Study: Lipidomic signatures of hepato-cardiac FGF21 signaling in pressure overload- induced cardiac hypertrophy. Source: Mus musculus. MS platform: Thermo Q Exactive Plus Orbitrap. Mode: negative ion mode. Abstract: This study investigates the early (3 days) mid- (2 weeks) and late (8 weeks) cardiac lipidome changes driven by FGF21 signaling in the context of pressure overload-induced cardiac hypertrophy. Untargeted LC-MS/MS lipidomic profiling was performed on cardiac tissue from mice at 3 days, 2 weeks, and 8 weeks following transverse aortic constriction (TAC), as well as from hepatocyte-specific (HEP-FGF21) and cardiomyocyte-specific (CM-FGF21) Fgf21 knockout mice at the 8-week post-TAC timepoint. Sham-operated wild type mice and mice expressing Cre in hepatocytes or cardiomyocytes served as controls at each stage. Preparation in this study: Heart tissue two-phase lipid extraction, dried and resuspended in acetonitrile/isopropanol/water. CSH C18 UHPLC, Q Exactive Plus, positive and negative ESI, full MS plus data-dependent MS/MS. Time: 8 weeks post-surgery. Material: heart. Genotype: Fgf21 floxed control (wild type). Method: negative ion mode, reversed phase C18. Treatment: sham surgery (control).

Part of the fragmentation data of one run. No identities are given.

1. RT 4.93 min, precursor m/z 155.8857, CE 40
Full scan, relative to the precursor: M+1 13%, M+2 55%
(58.028,1.9)
(84.044,2.7)
(106.014,0.9)
(108.864,0.9)
(139.891,13.2)
(155.886,100.0)

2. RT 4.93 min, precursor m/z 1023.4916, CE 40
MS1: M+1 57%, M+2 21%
(89.924,20.4)
(90.922,36.5)
(90.932,88.3)
(91.930,86.6)
(93.946,29.9)
(107.925,19.8)
(146.923,24.0)
(147.920,31.6)
(149.936,100.0)
(193.925,50.4)

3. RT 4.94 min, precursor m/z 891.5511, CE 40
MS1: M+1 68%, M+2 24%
(61.987,100.0)
(104.924,1.9)
(122.087,1.8)
(122.974,2.3)
(126.958,2.0)
(221.220,2.1)
(396.288,2.3)
(505.722,2.2)
(583.462,2.5)
(654.539,2.8)

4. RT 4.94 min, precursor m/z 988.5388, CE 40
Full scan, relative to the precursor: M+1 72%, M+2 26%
(69.992,2.3)
(86.017,1.4)
(99.924,1.5)
(115.919,100.0)
(116.927,2.7)
(158.974,26.9)
(380.443,1.5)
(620.916,1.8)
(768.432,1.8)
(770.705,1.6)

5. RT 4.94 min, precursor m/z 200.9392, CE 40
(99.924,2.7)
(130.050,4.7)
(132.990,3.1)
(142.897,3.6)
(158.892,100.0)
(159.893,4.3)
(161.002,2.1)
(180.991,4.6)
(181.007,2.3)
(200.940,11.8)

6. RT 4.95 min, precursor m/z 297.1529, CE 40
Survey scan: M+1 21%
(62.963,4.9)
(67.989,2.0)
(183.011,52.2)
(184.018,3.5)
(197.027,4.6)
(216.010,3.6)
(226.994,1.9)
(228.990,4.2)
(256.984,3.8)
(297.153,100.0)

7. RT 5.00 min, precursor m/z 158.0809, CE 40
(58.028,24.4)
(98.060,5.3)
(99.925,2.8)
(114.091,7.0)
(115.919,100.0)
(116.070,30.8)
(116.927,5.2)
(140.071,9.7)
(141.890,5.1)
(158.081,11.8)

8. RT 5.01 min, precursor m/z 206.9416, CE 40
(92.994,7.2)
(116.994,10.1)
(118.992,7.0)
(148.899,3.5)
(162.982,8.4)
(164.895,100.0)
(166.992,8.6)
(174.860,9.8)
(186.999,7.8)
(206.942,15.1)

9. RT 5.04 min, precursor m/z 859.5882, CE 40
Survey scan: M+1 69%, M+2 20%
(99.924,2.6)
(100.932,3.4)
(115.919,100.0)
(116.927,2.5)
(122.942,1.7)
(125.918,1.6)
(130.828,1.8)
(158.974,29.1)
(396.238,1.6)
(668.430,2.6)

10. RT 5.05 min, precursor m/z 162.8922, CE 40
(68.994,0.9)
(91.018,0.7)
(92.994,8.0)
(116.919,0.6)
(118.923,1.0)
(118.991,1.9)
(119.049,0.5)
(142.992,4.3)
(145.889,6.8)
(162.893,100.0)

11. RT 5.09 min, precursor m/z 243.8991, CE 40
(61.987,100.0)
(99.924,8.9)
(100.925,4.0)
(115.919,11.8)
(119.922,3.1)
(158.891,3.5)
(159.893,44.6)
(197.906,19.2)
(200.851,14.4)
(243.900,15.9)

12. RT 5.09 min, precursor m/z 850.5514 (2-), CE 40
(224.069,5.1)
(253.217,21.5)
(255.233,13.8)
(256.236,8.3)
(281.228,4.0)
(325.218,4.0)
(327.232,4.5)
(329.249,22.7)
(789.530,4.0)
(790.536,100.0)

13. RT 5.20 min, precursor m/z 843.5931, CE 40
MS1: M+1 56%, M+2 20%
(115.919,100.0)
(136.085,3.2)
(158.975,23.5)
(202.842,3.2)
(256.859,2.6)
(280.866,3.1)
(302.146,2.6)
(444.664,2.8)
(457.004,3.1)
(675.726,3.2)

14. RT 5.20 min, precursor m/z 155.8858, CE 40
(58.028,5.5)
(84.044,7.4)
(105.934,1.0)
(112.075,1.0)
(115.075,1.0)
(123.032,1.8)
(139.891,8.9)
(155.886,100.0)

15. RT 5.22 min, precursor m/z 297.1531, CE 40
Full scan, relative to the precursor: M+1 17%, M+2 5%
(62.963,1.9)
(79.956,2.3)
(183.011,50.6)
(184.019,3.1)
(197.028,5.7)
(216.010,2.2)
(228.990,2.3)
(256.984,1.2)
(276.989,2.2)
(297.153,100.0)

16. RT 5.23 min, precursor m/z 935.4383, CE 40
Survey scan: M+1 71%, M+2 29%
(78.957,100.0)
(139.907,6.8)
(196.038,23.1)
(270.968,7.8)
(279.233,13.0)
(533.193,7.9)
(535.212,13.2)
(579.202,24.1)
(627.208,8.7)
(843.426,13.9)

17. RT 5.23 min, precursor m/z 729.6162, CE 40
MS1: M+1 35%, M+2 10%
(62.906,95.4)
(95.026,85.3)
(600.409,99.6)
(648.728,100.0)
(676.675,92.4)

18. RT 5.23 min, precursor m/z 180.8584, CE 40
(68.994,3.0)
(79.956,2.1)
(92.993,2.7)
(132.989,2.9)
(136.982,6.3)
(140.995,2.2)
(160.984,2.0)
(163.887,7.3)
(164.895,3.9)
(180.858,100.0)

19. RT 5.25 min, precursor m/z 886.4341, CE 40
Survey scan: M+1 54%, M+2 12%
(78.957,100.0)
(99.924,35.8)
(115.919,13.1)
(152.995,14.5)
(179.891,27.1)
(180.899,13.6)
(196.894,32.8)
(279.233,25.3)
(542.199,15.9)
(886.434,22.3)

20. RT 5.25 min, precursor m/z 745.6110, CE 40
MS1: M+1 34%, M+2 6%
(78.958,32.7)
(213.174,25.3)
(253.218,48.0)
(281.249,100.0)
(312.997,33.2)
(361.844,35.8)
(393.018,37.8)
(588.287,27.2)

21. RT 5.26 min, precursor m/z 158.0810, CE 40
(58.028,23.9)
(98.060,3.6)
(99.924,3.6)
(114.091,8.0)
(115.919,100.0)
(116.070,32.8)
(116.927,3.4)
(140.070,7.2)
(141.889,3.9)
(158.081,12.8)

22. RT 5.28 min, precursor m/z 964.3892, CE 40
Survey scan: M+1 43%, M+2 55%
(78.957,52.3)
(115.919,49.7)
(158.975,16.3)
(162.892,33.4)
(241.861,8.1)
(242.860,49.2)
(267.893,7.7)
(425.123,9.0)
(604.162,24.0)
(932.400,100.0)

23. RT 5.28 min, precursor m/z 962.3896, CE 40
(78.957,68.2)
(159.893,12.2)
(160.892,30.2)
(239.861,12.3)
(240.860,48.2)
(265.892,6.8)
(423.123,6.3)
(602.160,22.3)
(752.860,5.9)
(930.403,100.0)

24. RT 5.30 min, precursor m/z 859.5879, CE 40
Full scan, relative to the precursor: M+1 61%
(78.958,4.2)
(100.932,2.4)
(115.919,100.0)
(116.927,3.0)
(158.974,23.8)
(219.759,2.6)
(246.963,2.3)
(371.705,2.3)
(455.392,2.2)
(730.945,2.5)

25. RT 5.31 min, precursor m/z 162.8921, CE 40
(68.994,1.3)
(92.994,8.5)
(94.992,1.1)
(114.999,1.2)
(116.920,2.0)
(118.923,1.4)
(118.991,2.0)
(142.992,5.5)
(145.890,6.5)
(162.893,100.0)

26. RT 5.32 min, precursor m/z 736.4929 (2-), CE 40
(140.011,7.7)
(196.038,4.0)
(202.931,3.1)
(253.217,71.0)
(259.242,5.6)
(303.232,100.0)
(450.263,9.3)
(736.493,53.5)
(941.745,3.2)
(1280.024,4.2)

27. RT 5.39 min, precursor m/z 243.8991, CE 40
(61.987,100.0)
(99.924,12.8)
(100.924,9.1)
(115.919,16.5)
(158.892,4.0)
(159.893,51.8)
(197.906,20.4)
(199.851,2.7)
(200.851,19.9)
(243.900,17.2)

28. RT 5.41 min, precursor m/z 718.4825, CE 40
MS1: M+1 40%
(59.012,7.1)
(61.987,20.1)
(78.958,35.4)
(140.011,6.9)
(211.207,6.8)
(283.244,33.0)
(327.233,100.0)
(390.245,7.5)
(408.252,25.3)
(718.480,17.5)

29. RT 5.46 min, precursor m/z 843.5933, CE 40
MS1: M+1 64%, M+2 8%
(61.987,13.8)
(99.924,2.0)
(115.919,100.0)
(116.927,3.1)
(137.999,2.1)
(158.974,24.3)
(412.854,2.1)
(551.066,2.0)

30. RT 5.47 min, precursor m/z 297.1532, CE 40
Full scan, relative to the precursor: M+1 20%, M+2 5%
(62.963,2.6)
(79.956,1.1)
(183.011,48.7)
(184.018,1.5)
(197.027,4.8)
(216.010,2.3)
(228.990,3.1)
(256.983,1.2)
(276.990,2.0)
(297.153,100.0)
